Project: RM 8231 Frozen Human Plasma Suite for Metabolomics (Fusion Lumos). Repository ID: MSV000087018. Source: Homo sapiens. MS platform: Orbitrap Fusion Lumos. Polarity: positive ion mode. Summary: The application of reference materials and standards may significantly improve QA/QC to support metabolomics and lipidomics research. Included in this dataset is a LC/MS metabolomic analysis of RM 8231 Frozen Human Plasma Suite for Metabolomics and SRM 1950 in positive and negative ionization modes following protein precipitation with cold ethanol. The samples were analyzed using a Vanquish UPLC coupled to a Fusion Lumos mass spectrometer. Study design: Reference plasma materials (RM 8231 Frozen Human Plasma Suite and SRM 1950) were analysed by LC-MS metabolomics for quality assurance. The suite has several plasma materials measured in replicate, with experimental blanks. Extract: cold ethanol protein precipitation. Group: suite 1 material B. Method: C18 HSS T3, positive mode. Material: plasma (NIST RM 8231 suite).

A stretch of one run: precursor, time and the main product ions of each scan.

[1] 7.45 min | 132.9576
{"mz": [56.942, 58.997, 68.982, 72.936, 86.096, 86.992, 91.023, 91.053, 101.008, 104.907, 105.002, 105.069, 119.018, 123.013],
 "h": [597, 231, 4643, 390, 389, 7626, 522, 337, 286, 953, 9999, 688, 1836, 1488]}

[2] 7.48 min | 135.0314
{"mz": [56.964, 70.980, 79.053, 84.959, 88.990, 102.969, 107.000],
 "h": [4165, 807, 253, 9999, 626, 1313, 592]}

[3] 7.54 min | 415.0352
{"mz": [61.010, 73.046, 75.025, 91.056, 105.072, 107.966, 167.054, 313.203, 326.965, 331.215, 344.975, 345.024, 362.985, 415.035],
 "h": [255, 6708, 205, 9276, 224, 525, 202, 974, 648, 544, 9999, 371, 278, 2524]}

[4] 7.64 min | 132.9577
{"mz": [56.942, 58.997, 68.982, 72.937, 86.096, 86.992, 91.023, 91.053, 101.008, 104.907, 105.002, 105.069, 119.018, 123.013],
 "h": [699, 269, 4838, 400, 363, 8031, 553, 353, 336, 1008, 9999, 779, 1857, 1559]}

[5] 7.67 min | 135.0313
{"mz": [56.964, 70.980, 79.054, 84.959, 88.990, 102.969, 107.000],
 "h": [4377, 886, 285, 9999, 666, 1302, 578]}

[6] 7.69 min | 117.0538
{"mz": [56.964, 84.959, 102.969],
 "h": [8974, 9999, 1167]}

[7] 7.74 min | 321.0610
{"mz": [56.964, 77.957, 81.069, 96.957, 98.984, 183.029, 239.092, 251.092, 269.070, 269.103],
 "h": [3598, 489, 613, 496, 1232, 498, 1024, 9999, 761, 9027]}

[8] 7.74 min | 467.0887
{"mz": [217.005, 267.058, 283.052, 285.068, 301.062, 303.078, 335.119, 353.130, 371.141, 373.047, 391.057, 397.121, 415.130, 433.141],
 "h": [944, 1991, 2364, 3874, 2395, 3603, 1003, 6401, 8930, 4765, 5869, 2040, 9999, 2768]}

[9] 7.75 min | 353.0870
{"mz": [56.964, 95.085, 183.030, 192.032, 210.043, 228.053, 236.021, 239.091, 251.092, 254.032, 269.103, 321.209, 339.072, 339.219],
 "h": [970, 461, 524, 1660, 2590, 580, 768, 1000, 9999, 1083, 9833, 1758, 2086, 4021]}

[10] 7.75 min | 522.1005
{"mz": [175.033, 224.028, 258.004, 276.014, 297.997, 298.071, 301.059, 344.077, 370.056, 388.066, 392.039, 410.048, 452.132, 522.100],
 "h": [9999, 2607, 4743, 2732, 773, 1067, 417, 408, 3979, 3164, 678, 1214, 656, 4787]}

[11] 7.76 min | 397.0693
{"mz": [56.965, 105.033, 192.033, 210.043, 224.058, 228.053, 236.023, 242.069, 254.032, 268.048, 272.043, 327.100, 345.110, 397.068],
 "h": [825, 381, 480, 7695, 901, 9999, 585, 1417, 9989, 1579, 1473, 1247, 580, 334]}

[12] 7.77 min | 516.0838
{"mz": [267.057, 285.068, 291.978, 303.078, 360.042, 378.053, 402.124, 404.031, 422.042, 428.105, 440.052, 446.115, 464.125, 516.085],
 "h": [1055, 2871, 1197, 3025, 1369, 2580, 1117, 2802, 7236, 2218, 1055, 9999, 3083, 3862]}

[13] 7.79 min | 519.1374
{"mz": [73.046, 91.056, 149.044, 167.054, 175.033, 223.063, 225.041, 239.093, 281.050, 283.029, 299.060, 344.975, 359.027, 415.034],
 "h": [2082, 2256, 1644, 3955, 314, 333, 510, 990, 1059, 599, 9999, 2356, 847, 1147]}

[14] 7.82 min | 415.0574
{"mz": [61.010, 73.046, 91.056, 245.000, 288.990, 306.999, 313.061, 313.203, 326.966, 331.072, 331.214, 344.975, 345.024, 401.041],
 "h": [229, 6132, 8808, 206, 330, 248, 573, 898, 633, 775, 613, 9999, 302, 365]}

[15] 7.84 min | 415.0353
{"mz": [61.010, 73.046, 80.947, 91.056, 105.072, 107.966, 295.193, 313.203, 326.965, 331.072, 331.213, 344.926, 344.975, 415.034],
 "h": [244, 6430, 223, 8393, 209, 303, 265, 851, 543, 304, 640, 319, 9999, 1903]}

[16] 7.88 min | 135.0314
{"mz": [56.964, 70.980, 79.054, 84.959, 88.990, 102.969, 107.000],
 "h": [4340, 978, 247, 9999, 705, 1222, 612]}

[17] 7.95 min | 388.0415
{"mz": [97.990, 116.001, 142.017, 184.072, 192.032, 206.048, 259.074, 277.085, 286.010, 303.025, 343.054, 344.052, 345.035, 388.041],
 "h": [1831, 2081, 1793, 4084, 1716, 1581, 9999, 7250, 1199, 2624, 1565, 2285, 1295, 3337]}

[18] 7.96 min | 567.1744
{"mz": [97.991, 116.001, 142.017, 160.028, 192.032, 206.048, 218.048, 259.074, 260.058, 277.085, 303.064, 344.127, 479.195, 567.175],
 "h": [452, 321, 799, 385, 637, 698, 375, 9999, 602, 7001, 309, 2021, 474, 635]}

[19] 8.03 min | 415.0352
{"mz": [73.046, 80.947, 91.056, 107.966, 313.204, 326.966, 331.213, 344.975, 345.023, 415.035],
 "h": [6113, 431, 8837, 553, 906, 861, 578, 9999, 349, 2422]}

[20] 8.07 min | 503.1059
{"mz": [73.046, 91.057, 107.966, 149.044, 167.055, 221.083, 239.094, 281.050, 283.029, 299.060, 341.015, 344.974, 359.027, 415.034],
 "h": [2519, 3029, 674, 3152, 6713, 326, 1777, 1076, 878, 9999, 203, 3269, 1265, 1550]}

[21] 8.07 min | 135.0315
{"mz": [56.964, 70.980, 79.054, 84.959, 88.990, 102.969, 107.000],
 "h": [4487, 1050, 248, 9999, 701, 1238, 610]}

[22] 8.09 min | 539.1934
{"mz": [51.965, 64.008, 107.966, 305.155, 363.161, 440.775, 535.703],
 "h": [546, 573, 1566, 653, 9999, 586, 663]}

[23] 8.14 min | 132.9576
{"mz": [56.942, 58.997, 68.982, 72.937, 86.096, 86.992, 91.023, 91.054, 101.008, 104.907, 105.003, 105.069, 119.018, 123.013],
 "h": [671, 277, 4821, 380, 406, 7787, 579, 377, 359, 910, 9999, 703, 1843, 1450]}

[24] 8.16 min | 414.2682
{"mz": [61.010, 73.046, 80.947, 91.056, 107.966, 164.920, 240.782, 267.932, 292.114, 302.141, 326.964, 342.987, 344.975, 414.268],
 "h": [330, 7240, 643, 9535, 1291, 642, 285, 352, 295, 555, 834, 303, 9999, 1535]}

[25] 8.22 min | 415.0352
{"mz": [61.010, 62.989, 73.046, 80.947, 91.056, 107.966, 295.195, 313.203, 326.967, 331.215, 344.975, 345.024, 415.036],
 "h": [326, 259, 7260, 281, 9999, 565, 208, 1300, 926, 495, 9628, 355, 2507]}

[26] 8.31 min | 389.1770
{"mz": [73.046, 77.028, 96.866, 107.966, 215.779, 232.928, 257.958, 287.007, 333.249, 357.069, 389.176],
 "h": [567, 460, 458, 1256, 410, 450, 411, 944, 418, 841, 9999]}

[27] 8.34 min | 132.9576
{"mz": [56.942, 58.997, 68.982, 72.936, 86.096, 86.992, 91.023, 91.053, 101.008, 104.907, 105.002, 105.069, 119.018, 123.013],
 "h": [566, 241, 4836, 370, 349, 7929, 546, 305, 380, 937, 9999, 634, 1977, 1471]}

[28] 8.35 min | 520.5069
{"mz": [73.046, 91.057, 107.966, 149.044, 167.054, 168.055, 264.268, 299.060, 300.061, 301.059, 344.975, 345.975, 502.497, 520.508],
 "h": [4694, 3979, 2710, 3330, 6664, 1770, 1914, 9999, 9716, 4221, 2127, 2441, 1533, 1400]}

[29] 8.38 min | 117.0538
{"mz": [56.964, 84.959, 102.970],
 "h": [9184, 9999, 1104]}

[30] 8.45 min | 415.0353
{"mz": [61.010, 73.046, 80.947, 91.056, 105.072, 107.966, 313.203, 326.967, 331.214, 344.975, 345.025, 415.035],
 "h": [220, 6269, 389, 8617, 296, 610, 867, 468, 647, 9999, 273, 2148]}

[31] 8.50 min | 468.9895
{"mz": [248.950, 266.960, 284.971, 293.045, 295.061, 311.057, 357.007, 365.923, 375.017, 393.025, 409.008, 411.024, 436.961, 454.973],
 "h": [1420, 9999, 7787, 762, 908, 925, 790, 626, 5795, 3745, 962, 570, 773, 2187]}

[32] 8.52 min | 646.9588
{"mz": [125.935, 153.028, 154.031, 232.984, 233.988, 378.991, 379.992, 396.997, 398.000, 408.093, 459.948, 477.960, 488.048, 568.008],
 "h": [277, 1847, 710, 9999, 4336, 230, 343, 226, 259, 292, 234, 260, 486, 601]}

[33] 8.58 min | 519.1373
{"mz": [73.046, 91.057, 149.044, 167.054, 223.062, 225.042, 239.093, 281.050, 283.029, 299.060, 344.974, 359.027, 415.034],
 "h": [1961, 2285, 2286, 4707, 464, 766, 966, 1183, 708, 9999, 2624, 1015, 981]}

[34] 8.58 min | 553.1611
{"mz": [58.002, 81.070, 107.966, 162.918, 189.042, 207.053, 232.984, 233.068, 251.080, 277.095, 321.120, 365.147, 373.923, 553.160],
 "h": [341, 363, 411, 369, 418, 729, 2455, 1942, 957, 2013, 1684, 9999, 378, 1821]}

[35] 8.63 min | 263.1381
{"mz": [56.964, 70.065, 71.068, 84.959, 98.975, 102.970, 158.926],
 "h": [313, 9999, 3501, 3015, 264, 359, 238]}

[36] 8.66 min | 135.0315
{"mz": [56.964, 70.980, 79.054, 84.959, 88.990, 102.970, 107.000],
 "h": [4763, 1369, 272, 9999, 910, 1140, 776]}

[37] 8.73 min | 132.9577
{"mz": [56.942, 58.997, 68.982, 72.936, 86.096, 86.992, 91.023, 91.053, 101.008, 104.907, 105.002, 105.069, 119.018, 123.013],
 "h": [643, 285, 4555, 365, 310, 7841, 519, 352, 390, 922, 9999, 743, 1896, 1516]}

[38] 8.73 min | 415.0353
{"mz": [61.010, 62.989, 73.046, 80.947, 91.056, 107.966, 295.193, 313.203, 326.966, 331.214, 344.975, 345.024, 415.035],
 "h": [282, 302, 6601, 272, 9169, 937, 274, 942, 771, 542, 9999, 302, 2364]}

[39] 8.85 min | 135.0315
{"mz": [56.964, 70.980, 79.054, 84.959, 88.990, 102.970, 107.000, 120.980],
 "h": [4797, 1405, 234, 9999, 964, 1216, 754, 208]}

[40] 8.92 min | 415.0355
{"mz": [61.010, 62.989, 73.046, 80.947, 91.056, 107.966, 313.203, 326.966, 331.214, 344.975, 345.023, 415.035],
 "h": [252, 257, 6015, 392, 8808, 624, 1166, 622, 650, 9999, 405, 2452]}

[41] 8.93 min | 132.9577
{"mz": [56.942, 58.997, 68.982, 72.937, 86.096, 86.992, 91.023, 91.054, 101.008, 104.907, 105.003, 105.069, 119.018, 123.013],
 "h": [669, 249, 5009, 429, 252, 8056, 507, 298, 338, 898, 9999, 695, 1771, 1489]}

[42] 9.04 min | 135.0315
{"mz": [56.964, 70.980, 79.054, 84.959, 88.990, 95.048, 102.969, 107.000],
 "h": [4912, 1492, 392, 9999, 998, 210, 1207, 826]}

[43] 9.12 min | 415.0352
{"mz": [62.989, 73.046, 80.947, 89.059, 91.056, 105.073, 107.966, 133.085, 295.194, 313.203, 326.965, 331.215, 344.975, 415.035],
 "h": [267, 7172, 539, 1164, 9999, 221, 693, 478, 426, 1266, 694, 595, 9716, 2206]}

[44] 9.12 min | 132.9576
{"mz": [56.942, 58.997, 68.982, 72.937, 77.008, 86.992, 91.023, 91.053, 101.008, 104.907, 105.002, 105.069, 119.018, 123.013],
 "h": [652, 283, 4758, 454, 253, 7782, 549, 318, 363, 969, 9999, 730, 1809, 1510]}

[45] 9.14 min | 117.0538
{"mz": [56.964, 84.959, 102.970],
 "h": [9389, 9999, 1063]}

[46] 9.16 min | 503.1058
{"mz": [73.046, 91.057, 107.966, 149.044, 167.055, 221.083, 239.094, 281.051, 283.029, 299.060, 326.966, 344.975, 359.027, 415.034],
 "h": [2885, 2737, 768, 3093, 6274, 461, 1543, 1056, 633, 9999, 381, 3100, 1175, 1394]}

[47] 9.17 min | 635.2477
{"mz": [107.966, 195.059, 239.085, 265.101, 268.829, 291.095, 309.127, 327.136, 371.161, 437.235, 459.214, 509.940, 583.290, 635.247],
 "h": [1319, 481, 1504, 632, 396, 393, 508, 514, 577, 1792, 999, 435, 424, 9999]}

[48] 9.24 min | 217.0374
{"mz": [55.054, 56.964, 84.959, 102.969, 143.037, 161.047, 179.058, 189.042, 207.053],
 "h": [277, 5795, 9999, 1306, 209, 729, 214, 829, 435]}

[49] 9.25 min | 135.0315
{"mz": [56.964, 70.980, 79.054, 84.959, 88.990, 102.969, 107.000, 107.048],
 "h": [5082, 1651, 313, 9999, 1048, 1214, 851, 209]}

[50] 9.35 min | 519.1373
{"mz": [73.046, 91.057, 107.966, 149.044, 167.055, 223.063, 225.042, 239.094, 281.051, 283.030, 299.061, 344.975, 359.027, 415.036],
 "h": [2065, 2301, 308, 2199, 4150, 440, 859, 922, 1069, 746, 9999, 2549, 1008, 857]}

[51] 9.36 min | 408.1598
{"mz": [80.947, 107.966, 182.055, 192.077, 195.203, 210.086, 257.954, 402.492, 408.161],
 "h": [936, 1389, 3725, 492, 477, 9999, 590, 464, 7621]}

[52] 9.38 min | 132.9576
{"mz": [56.942, 58.997, 68.982, 72.936, 86.096, 86.992, 91.023, 91.054, 101.008, 104.907, 105.002, 105.069, 119.018, 123.013],
 "h": [606, 274, 5024, 393, 277, 8110, 541, 277, 418, 856, 9999, 770, 1819, 1582]}

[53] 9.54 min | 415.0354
{"mz": [61.010, 73.046, 75.025, 80.947, 91.056, 107.966, 167.054, 295.195, 313.203, 326.965, 331.214, 344.975, 345.024, 415.035],
 "h": [231, 6650, 239, 434, 8861, 760, 231, 312, 1360, 1088, 578, 9999, 346, 2130]}

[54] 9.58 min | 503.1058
{"mz": [73.046, 91.057, 107.966, 149.044, 167.055, 221.083, 239.094, 281.050, 283.029, 299.060, 326.964, 344.975, 359.027, 415.034],
 "h": [3217, 3047, 823, 3134, 6835, 382, 1732, 1080, 775, 9999, 271, 2990, 1411, 1415]}

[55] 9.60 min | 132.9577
{"mz": [56.942, 58.997, 68.982, 72.936, 86.096, 86.992, 91.023, 91.053, 101.008, 104.907, 105.002, 105.069, 119.018, 123.013],
 "h": [612, 259, 5024, 370, 285, 8280, 576, 272, 410, 862, 9999, 726, 1948, 1509]}

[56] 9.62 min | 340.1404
{"mz": [55.054, 57.069, 69.069, 73.046, 75.026, 91.057, 107.966, 116.983, 129.913, 239.936, 252.125, 324.985],
 "h": [418, 616, 408, 6596, 423, 9999, 744, 352, 366, 402, 514, 1095]}

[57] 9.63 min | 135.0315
{"mz": [56.964, 70.980, 79.054, 84.959, 88.990, 102.969, 107.000],
 "h": [5346, 1933, 294, 9999, 1146, 1294, 878]}

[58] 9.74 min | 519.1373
{"mz": [73.046, 91.057, 149.044, 167.055, 221.083, 223.063, 225.042, 239.094, 281.050, 283.029, 299.060, 344.974, 359.027, 415.034],
 "h": [2403, 2524, 2405, 4467, 281, 518, 573, 1069, 1014, 791, 9999, 2313, 1006, 909]}

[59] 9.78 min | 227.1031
{"mz": [56.964, 100.990, 119.001, 126.043, 139.051, 145.016, 161.064, 163.027, 181.037, 183.077, 189.043, 205.090, 207.053, 227.103],
 "h": [2040, 1664, 1388, 1266, 2903, 1240, 5014, 3459, 782, 4921, 1341, 7685, 3217, 9999]}

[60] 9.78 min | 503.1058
{"mz": [73.046, 91.057, 107.966, 149.044, 167.055, 221.084, 239.094, 281.050, 283.029, 299.060, 326.966, 344.975, 359.027, 415.034],
 "h": [2673, 2715, 818, 3227, 6078, 365, 1670, 1210, 610, 9999, 242, 2890, 1406, 1448]}

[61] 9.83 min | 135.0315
{"mz": [56.964, 70.980, 79.053, 84.959, 88.990, 95.048, 102.969, 107.000, 120.980],
 "h": [5517, 2068, 299, 9999, 1269, 211, 1214, 992, 206]}

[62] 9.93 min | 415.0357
{"mz": [61.010, 73.046, 91.056, 105.072, 107.966, 295.194, 313.203, 326.965, 331.213, 344.926, 344.975, 345.024, 399.004, 415.035],
 "h": [311, 6327, 8803, 290, 688, 286, 843, 655, 690, 285, 9999, 307, 231, 2095]}

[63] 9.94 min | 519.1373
{"mz": [73.046, 91.057, 107.966, 149.044, 167.054, 223.063, 225.042, 239.094, 281.051, 283.030, 299.061, 344.975, 359.027, 415.035],
 "h": [2112, 2342, 424, 1892, 4460, 463, 818, 843, 1103, 743, 9999, 2290, 848, 1236]}

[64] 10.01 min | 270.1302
{"mz": [58.965, 84.959, 102.863, 120.876, 154.984, 206.019, 216.221, 223.026, 224.030, 228.106, 242.040, 253.317, 270.130],
 "h": [528, 2805, 508, 600, 595, 708, 599, 748, 2610, 712, 1566, 651, 9999]}

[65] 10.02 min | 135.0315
{"mz": [56.964, 70.980, 79.054, 84.959, 88.990, 102.969, 107.000, 120.980],
 "h": [5703, 2235, 367, 9999, 1335, 1224, 976, 215]}

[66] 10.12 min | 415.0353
{"mz": [73.046, 80.947, 86.096, 91.056, 105.072, 107.966, 110.070, 132.101, 185.097, 313.204, 326.966, 331.214, 344.975, 415.035],
 "h": [7226, 638, 479, 9545, 355, 985, 359, 358, 1056, 1225, 780, 529, 9999, 2463]}

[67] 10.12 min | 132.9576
{"mz": [56.942, 58.997, 68.982, 72.937, 77.008, 86.992, 91.023, 91.054, 101.008, 104.907, 105.003, 105.069, 119.018, 123.013],
 "h": [613, 240, 4919, 370, 246, 7934, 524, 299, 383, 873, 9999, 745, 1810, 1512]}

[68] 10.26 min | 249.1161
{"mz": [56.965, 84.959, 100.991, 139.051, 145.017, 161.064, 163.027, 183.077, 189.043, 205.090, 207.053, 227.103, 233.069, 249.116],
 "h": [1031, 833, 851, 1167, 783, 2749, 2240, 2042, 1254, 2287, 2182, 5527, 2103, 9999]}

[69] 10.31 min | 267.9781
{"mz": [117.056, 141.056, 143.072, 144.044, 145.051, 159.067, 169.051, 187.062, 197.973, 221.973, 222.981, 225.967, 267.978],
 "h": [6933, 205, 3393, 276, 1171, 255, 609, 418, 712, 211, 366, 9999, 1244]}

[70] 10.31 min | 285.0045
{"mz": [57.069, 117.056, 143.072, 145.051, 158.083, 169.051, 187.062, 197.972, 211.988, 225.967, 238.999, 267.978, 268.977, 285.008],
 "h": [395, 3386, 2274, 544, 713, 394, 352, 451, 437, 9999, 460, 4592, 381, 359]}

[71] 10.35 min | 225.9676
{"mz": [55.054, 56.964, 57.070, 101.949, 117.056, 131.001, 134.096, 144.043, 145.051, 149.012, 197.973, 225.967],
 "h": [234, 406, 291, 363, 9999, 280, 567, 1396, 1294, 445, 301, 1822]}

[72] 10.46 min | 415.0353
{"mz": [73.046, 80.947, 91.056, 105.072, 107.966, 295.195, 313.203, 326.965, 331.215, 344.975, 345.024, 399.002, 415.035],
 "h": [6454, 250, 8886, 209, 908, 322, 1139, 734, 569, 9999, 309, 229, 2293]}

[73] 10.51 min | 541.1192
{"mz": [80.948, 86.099, 89.874, 107.966, 123.157, 208.136, 541.119],
 "h": [718, 662, 532, 2005, 562, 522, 9999]}

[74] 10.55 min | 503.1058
{"mz": [73.046, 91.057, 107.966, 149.044, 167.054, 221.084, 239.094, 281.050, 283.029, 299.060, 344.975, 359.027, 415.035],
 "h": [2732, 2751, 895, 3420, 6127, 348, 1374, 1159, 745, 9999, 3034, 1211, 1647]}

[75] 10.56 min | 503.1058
{"mz": [73.046, 91.057, 107.966, 149.044, 150.045, 167.054, 168.055, 239.094, 299.061, 300.061, 344.974, 345.975, 360.029, 416.036],
 "h": [5268, 4853, 4506, 4367, 1390, 7807, 2946, 1578, 8876, 9999, 2302, 3315, 1417, 2413]}

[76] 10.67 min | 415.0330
{"mz": [61.010, 73.046, 80.947, 89.059, 91.056, 105.072, 107.966, 295.191, 313.204, 326.965, 331.214, 344.975, 345.023, 415.035],
 "h": [321, 7392, 378, 1027, 9892, 249, 751, 221, 1200, 893, 838, 9999, 290, 2478]}

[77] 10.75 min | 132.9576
{"mz": [56.942, 58.997, 68.982, 72.937, 77.008, 86.992, 91.023, 91.053, 101.008, 104.907, 105.003, 105.069, 119.018, 123.013],
 "h": [508, 286, 4804, 336, 302, 7909, 537, 324, 387, 845, 9999, 700, 1986, 1510]}

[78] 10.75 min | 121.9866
{"mz": [53.038, 56.964, 57.934, 59.940, 65.038, 67.054, 71.951, 79.054, 80.049, 93.056, 94.064, 95.048, 105.069, 107.971],
 "h": [263, 1285, 9999, 1589, 319, 418, 532, 432, 336, 307, 1048, 441, 354, 1806]}

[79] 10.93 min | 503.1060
{"mz": [73.046, 91.057, 107.966, 149.044, 167.055, 221.084, 225.041, 239.094, 281.050, 283.028, 299.060, 344.974, 359.027, 415.034],
 "h": [2519, 2778, 622, 2842, 6357, 333, 229, 1553, 1118, 545, 9999, 2964, 1406, 1640]}

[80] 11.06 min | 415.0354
{"mz": [61.010, 73.046, 80.947, 91.057, 105.072, 107.966, 167.055, 295.194, 313.204, 326.966, 331.215, 344.975, 345.025, 415.036],
 "h": [273, 6445, 597, 9364, 258, 983, 246, 246, 1378, 844, 986, 9999, 252, 2473]}

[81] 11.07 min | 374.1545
{"mz": [91.057, 148.050, 148.086, 149.053, 149.090, 176.081, 177.084, 333.247, 361.026],
 "h": [310, 3584, 854, 2008, 567, 9999, 8705, 392, 448]}

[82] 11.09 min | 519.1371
{"mz": [73.046, 91.057, 107.966, 149.044, 167.055, 223.063, 225.042, 239.094, 281.051, 283.029, 299.060, 344.975, 359.027, 415.035],
 "h": [2218, 2362, 525, 1839, 4228, 325, 804, 1054, 1221, 554, 9999, 2622, 957, 915]}

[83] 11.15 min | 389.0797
{"mz": [56.964, 170.028, 188.037, 206.048, 214.017, 220.063, 224.058, 232.027, 250.038, 264.053, 268.048, 282.064, 389.080],
 "h": [2398, 316, 6401, 7411, 327, 273, 1014, 2098, 9999, 276, 6855, 256, 1191]}

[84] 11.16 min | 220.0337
{"mz": [56.964, 70.980, 84.959, 88.952, 88.990, 130.064, 131.072, 132.076, 188.037, 192.104, 204.145, 206.010, 206.048, 220.033],
 "h": [5917, 2481, 415, 412, 773, 9999, 385, 912, 1238, 418, 1011, 4201, 2462, 2029]}

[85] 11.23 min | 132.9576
{"mz": [56.942, 58.997, 68.982, 72.937, 86.992, 91.023, 91.053, 101.008, 104.907, 105.002, 105.069, 109.034, 119.018, 123.013],
 "h": [624, 273, 4772, 327, 7953, 501, 283, 362, 821, 9999, 645, 218, 1855, 1599]}

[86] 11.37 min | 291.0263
{"mz": [62.981, 81.069, 84.960, 107.084, 119.084, 125.935, 158.927, 158.941, 188.079, 209.013, 211.069, 222.944, 253.000, 291.026],
 "h": [601, 252, 187, 196, 223, 7299, 253, 209, 955, 207, 5541, 219, 214, 9999]}

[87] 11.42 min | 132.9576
{"mz": [56.942, 58.997, 68.982, 72.937, 86.096, 86.992, 91.023, 91.054, 101.008, 104.907, 105.002, 105.069, 119.018, 123.013],
 "h": [678, 253, 4819, 371, 245, 8022, 546, 302, 387, 833, 9999, 709, 1994, 1623]}

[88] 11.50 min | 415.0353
{"mz": [61.010, 73.046, 80.947, 91.056, 93.036, 107.966, 295.194, 313.203, 326.965, 331.213, 344.975, 415.035],
 "h": [233, 6611, 554, 8608, 228, 1092, 549, 1706, 911, 666, 9999, 2568]}

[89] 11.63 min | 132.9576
{"mz": [56.942, 58.997, 68.982, 72.936, 77.008, 86.992, 91.023, 91.053, 101.008, 104.907, 105.002, 105.069, 119.018, 123.013],
 "h": [659, 252, 5190, 380, 241, 8534, 634, 301, 521, 788, 9999, 622, 2054, 1517]}

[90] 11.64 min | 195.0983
{"mz": [55.934, 72.937, 73.944, 90.947, 91.955, 103.955, 105.970, 117.945, 118.942, 119.950, 136.953, 149.960, 167.970, 168.026],
 "h": [9843, 716, 3010, 2069, 9999, 2502, 772, 583, 820, 4726, 760, 1965, 1153, 919]}

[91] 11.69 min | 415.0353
{"mz": [61.010, 73.046, 80.947, 91.056, 107.966, 295.193, 313.203, 326.967, 331.214, 344.975, 345.024, 415.035],
 "h": [327, 7109, 388, 9096, 699, 366, 1374, 659, 727, 9999, 247, 2218]}
